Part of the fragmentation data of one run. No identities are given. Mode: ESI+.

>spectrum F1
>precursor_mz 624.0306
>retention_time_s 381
        mz    rel_int
  393.9684         40
  415.9709         41
  475.9931         44
  477.9872         53
  540.0063        169
  622.0291       1000

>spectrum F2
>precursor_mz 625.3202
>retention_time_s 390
        mz    rel_int
  309.9511         45
  393.9729         62
  475.9941         55
  477.9873        124
  540.0061        167
  541.0062         50
  558.0123         57
  622.0282       1000
  623.0317        279
  625.3190         44

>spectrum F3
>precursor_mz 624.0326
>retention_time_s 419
        mz    rel_int
  331.9520         43
  415.9709         46
  477.9876         69
  540.0048        169
  558.0131         77
  622.0287       1000

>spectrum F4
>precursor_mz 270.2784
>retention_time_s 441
        mz    rel_int
  158.1543        102
  230.1392         53
  270.2777       1000

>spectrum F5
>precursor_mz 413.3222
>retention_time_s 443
        mz    rel_int
  172.0589        105
  413.3223       1000

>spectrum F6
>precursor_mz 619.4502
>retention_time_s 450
        mz    rel_int
  117.0917        160
  239.0901         94
  269.9394        112
  289.9435        121
  290.9307        100
  331.9506        149
  351.9603        101
  393.9685        282
  395.9749        139
  413.9767        167
  415.9709        320
  455.9865        360
  457.9822        129
  475.9933        246
  477.9854        373
  540.0045       1000
  541.0043        116
  558.0143        203

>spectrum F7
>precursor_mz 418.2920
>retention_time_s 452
        mz    rel_int
  306.1641        153
  416.2727         45
  418.2925       1000

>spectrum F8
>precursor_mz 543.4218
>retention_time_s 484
        mz    rel_int
  258.1335         72
  370.2561        107
  482.3824         55
  543.4216       1000

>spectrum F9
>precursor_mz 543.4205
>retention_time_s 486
        mz    rel_int
  110.0581         59
  139.0746         71
  156.0650        146
  167.0698        120
  183.0661        166
  185.0792        211
  240.1215        108
  240.1973         94
  258.1302        133
  370.2581         86
  371.2569         52
  432.2299         52
  482.3794        209
  543.4215       1000

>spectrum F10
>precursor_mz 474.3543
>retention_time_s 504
        mz    rel_int
  250.1023         43
  362.2277        205
  363.2380         25
  471.3589         20
  474.3538       1000

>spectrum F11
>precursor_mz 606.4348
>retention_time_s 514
        mz    rel_int
  149.0949        114
  190.1217        192
  217.1217        241
  235.1317        426
  258.1472        474
  259.1517        107
  276.1575       1000
  277.1614        158
  322.1656        479
  323.1676         99
  336.1785        615
  337.1833         99
  364.1742        191
  434.2885        471
  435.2935        156
  448.3026        114
  494.3083        127
  606.4339        438

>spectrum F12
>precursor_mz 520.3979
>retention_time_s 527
        mz    rel_int
  149.0941         66
  181.1204         44
  188.1081         42
  190.1221         96
  191.1069        190
  209.1170         78
  232.1311        126
  250.1433       1000
  251.1461        211
  278.1364        232
  279.1363         44
  296.1474        130
  297.1514         41
  408.2711        217
  520.3981        746

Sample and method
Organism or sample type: Capsicum annuum
MS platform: maXis
Study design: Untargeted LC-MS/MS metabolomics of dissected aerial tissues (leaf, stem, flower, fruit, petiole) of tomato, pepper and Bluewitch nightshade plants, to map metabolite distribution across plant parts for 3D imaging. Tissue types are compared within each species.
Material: stem
Method: maXis QTOF, C18, positive mode
Dataset: 3D Nightshade MaXis
Repository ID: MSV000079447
